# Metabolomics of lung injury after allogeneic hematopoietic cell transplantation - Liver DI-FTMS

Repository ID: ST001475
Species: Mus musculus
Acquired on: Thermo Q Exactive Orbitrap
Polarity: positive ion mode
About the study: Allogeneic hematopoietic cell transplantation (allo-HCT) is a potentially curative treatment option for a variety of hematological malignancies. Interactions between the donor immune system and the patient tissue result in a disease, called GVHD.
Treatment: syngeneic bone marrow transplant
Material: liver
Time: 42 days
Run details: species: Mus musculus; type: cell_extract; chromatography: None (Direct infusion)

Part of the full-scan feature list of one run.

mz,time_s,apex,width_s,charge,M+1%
203.086,380,5.2e5,97,-,-
915.851,402,1.4e6,145,-,-
885.761,402,5.2e5,43,-,-
878.799,407,1.4e7,91,-,-
848.770,407,4.8e6,204,1,65
921.773,407,2.5e6,199,-,-
799.644,407,1.4e6,38,-,-
497.343,407,6.4e5,269,-,-
662.572,407,5.9e5,285,-,-
903.811,413,7.3e6,65,1,80
769.557,413,2.2e6,43,-,-
820.634,413,1.7e6,70,-,-
887.789,413,6.0e5,32,-,-
663.454,413,5.4e5,54,-,-
865.836,413,5.4e5,91,-,-
877.795,418,1.5e7,86,-,-
880.806,418,9.9e6,161,-,-
884.827,418,6.6e6,43,-,-
877.787,418,5.1e6,38,-,-
819.631,418,1.9e6,54,-,-
822.641,418,1.8e6,48,-,-
915.859,418,1.5e6,38,-,-
927.819,418,1.4e6,43,-,-
781.557,418,1.3e6,38,-,-
862.816,418,1.3e6,177,-,-
879.741,418,1.0e6,86,-,-
792.553,418,9.6e5,86,-,-
930.847,418,6.6e5,32,-,-
931.846,418,6.5e5,124,1,89
638.572,418,6.2e5,124,-,-
742.537,418,6.0e5,32,-,-
738.647,418,5.7e5,108,-,-
902.889,418,5.1e5,59,-,-
898.872,423,9.0e5,113,1,80
832.585,429,5.5e6,97,-,-
840.621,429,1.7e6,54,-,-
915.859,434,1.5e6,27,-,-
947.788,434,1.1e6,81,-,-
931.842,434,7.0e5,75,-,-
880.744,439,8.2e5,81,-,-
906.760,445,5.8e5,113,-,-
927.820,450,1.2e6,59,-,-
857.586,450,5.5e5,70,-,-
850.785,456,2.6e6,113,-,-
840.621,456,1.6e6,91,-,-
899.878,456,7.7e5,59,-,-
930.847,456,6.9e5,97,-,-
613.551,456,5.5e5,118,-,-
814.559,456,5.4e5,38,-,-
674.654,456,5.0e5,38,-,-
432.238,456,4.9e5,59,-,-
915.859,461,1.4e6,22,-,-
879.741,461,1.1e6,91,-,-
822.641,466,1.6e6,43,-,-
901.817,472,6.1e5,54,-,-
983.875,472,5.6e5,156,-,-
946.785,477,1.2e6,43,-,-
776.639,477,9.4e5,167,-,-
898.875,477,9.3e5,91,-,-
664.603,477,4.7e5,54,-,-
429.373,477,4.6e5,43,-,-
903.812,482,7.4e6,145,-,-
888.406,482,6.1e5,183,-,-
599.390,482,5.3e5,38,-,-
877.796,488,1.5e7,97,-,-
781.557,488,1.5e6,59,-,-
919.873,488,9.8e5,134,-,-
932.845,488,7.4e5,86,-,-
742.538,488,5.9e5,156,-,-
820.739,488,5.7e5,151,-,-
890.848,493,3.8e6,86,-,-
820.634,493,1.8e6,108,-,-
792.553,493,9.1e5,32,-,-
931.841,493,7.3e5,156,-,-
930.776,493,5.9e5,70,-,-
820.585,493,4.8e5,32,-,-
819.630,499,1.9e6,70,-,-
639.566,509,5.5e5,124,-,-
920.876,515,7.6e5,22,-,-
930.847,520,6.6e5,102,-,-
819.631,525,1.8e6,38,-,-
847.644,525,6.3e5,59,-,-
878.800,531,1.3e7,70,-,-
884.828,531,6.1e6,129,-,-
822.641,531,1.7e6,75,-,-
946.785,531,1.3e6,32,-,-
499.350,531,6.5e5,118,-,-
891.812,531,5.1e5,113,-,-
904.817,536,5.8e6,204,-,-
907.350,536,5.4e5,102,-,-
780.554,547,2.3e6,140,-,-
887.789,547,5.6e5,75,-,-
898.873,552,8.5e5,59,-,-
889.804,552,6.7e5,124,-,-
840.621,558,1.7e6,38,1,71
792.553,558,9.6e5,81,-,-
899.878,558,8.3e5,102,-,-
674.654,558,6.0e5,102,-,-
890.847,563,3.6e6,27,-,-
901.817,563,5.4e5,70,-,-
432.238,563,5.0e5,65,-,-
846.755,568,2.9e6,177,-,-
821.637,568,1.4e6,65,-,-
799.644,568,1.4e6,43,-,-
781.557,574,1.5e6,102,-,-
525.374,574,7.0e5,124,-,-
886.765,574,5.8e5,194,-,-
663.454,574,5.1e5,43,-,-
819.631,585,1.7e6,54,-,-
799.643,601,1.4e6,38,-,-
820.634,606,1.8e6,59,1,82
784.577,611,1.4e7,532,-,-
832.585,617,5.6e6,145,-,-
